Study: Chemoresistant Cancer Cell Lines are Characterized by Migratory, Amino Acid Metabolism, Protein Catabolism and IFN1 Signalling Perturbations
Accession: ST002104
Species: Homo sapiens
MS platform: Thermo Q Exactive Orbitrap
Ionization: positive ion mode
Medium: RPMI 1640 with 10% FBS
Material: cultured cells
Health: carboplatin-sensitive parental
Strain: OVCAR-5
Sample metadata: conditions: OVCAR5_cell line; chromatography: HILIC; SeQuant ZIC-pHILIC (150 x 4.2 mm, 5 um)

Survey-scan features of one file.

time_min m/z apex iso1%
15.51 334.891 1.7e6 -
15.51 666.780 1.7e6 -
15.51 812.764 1.6e6 -
15.51 728.781 1.5e6 -
15.51 209.979 1.5e6 -
15.51 518.800 1.3e6 -
15.51 896.746 1.3e6 -
15.51 832.748 1.3e6 35
15.51 1036.688 1.2e6 -
15.51 1038.688 1.2e6 -
15.51 602.783 9.3e5 -
15.51 916.727 8.0e5 -
15.51 520.798 7.8e5 -
15.51 1146.681 7.1e5 -
15.51 686.764 6.8e5 -
15.53 334.866 2.7e6 -
15.53 438.833 2.2e6 -
15.53 400.837 2.2e6 -
15.53 978.730 2.0e6 -
15.53 524.840 1.9e6 -
15.53 748.765 1.8e6 -
15.53 894.748 1.8e6 -
15.53 378.856 1.6e6 -
15.53 1062.716 1.6e6 -
15.53 608.821 1.6e6 -
15.53 462.839 1.6e6 -
15.53 980.729 1.5e6 -
15.53 754.803 1.4e6 -
15.53 418.874 1.4e6 -
15.53 750.761 1.2e6 -
15.53 1064.709 1.1e6 -
15.53 1084.694 9.6e5 -
15.53 440.830 8.6e5 -
15.53 546.822 7.7e5 -
15.53 1252.654 7.7e5 -
15.53 1226.631 6.5e5 -
15.53 814.763 6.3e5 -
15.53 1170.674 5.7e5 -
15.53 588.787 5.6e5 -
15.53 688.760 5.6e5 -
15.54 920.772 3.3e6 -
15.54 774.788 3.3e6 -
15.54 858.770 3.0e6 -
15.54 1004.753 2.7e6 -
15.54 544.828 2.3e6 -
15.54 628.806 2.3e6 -
15.54 504.805 2.2e6 -
15.54 942.750 1.8e6 -
15.54 692.804 1.7e6 -
15.54 566.805 1.6e6 -
15.54 1026.735 1.6e6 -
15.54 482.822 1.6e6 -
15.54 838.785 1.4e6 -
15.54 712.787 1.3e6 -
15.54 922.773 1.2e6 -
15.54 1172.712 1.1e6 -
15.54 796.772 1.0e6 -
15.54 275.951 9.9e5 -
15.54 1168.674 9.7e5 -
15.54 484.820 9.2e5 -
15.56 1088.736 2.5e6 -
15.56 128.946 2.4e6 -
15.56 1194.702 1.9e6 -
15.56 1110.720 1.9e6 -
15.56 871.783 1.5e6 -
15.56 829.791 1.1e6 -
15.56 156.985 1.1e6 -
15.56 1090.729 1.1e6 -
15.56 1006.750 1.1e6 -
15.56 913.772 1.0e6 -
15.56 818.801 9.9e5 -
15.56 650.787 8.3e5 -
15.56 734.819 8.2e5 -
15.56 955.762 7.9e5 -
15.56 506.803 6.9e5 -
15.56 924.762 6.7e5 -
15.56 986.763 5.9e5 -
15.57 1196.708 1.2e6 -
15.57 349.956 1.1e6 -
15.57 787.800 1.0e6 71
15.57 1112.714 9.9e5 -
15.57 250.847 7.3e5 -
15.57 315.942 5.6e5 -
15.59 261.023 2.2e6 -
15.59 347.958 1.3e6 -
15.59 745.809 8.9e5 -
15.59 703.818 7.5e5 -
15.59 144.962 7.1e5 -
15.60 780.832 1.1e6 -
15.60 373.734 1.0e6 -
15.60 243.879 7.3e5 -
15.60 145.028 6.2e5 -
15.62 790.323 1.2e6 -
15.62 1179.234 1.1e6 -
15.62 539.915 7.9e5 -
15.62 86.536 7.7e5 -
15.62 159.996 7.5e5 -
15.62 296.936 7.4e5 -
15.62 241.881 6.4e5 -
15.62 160.181 6.0e5 -
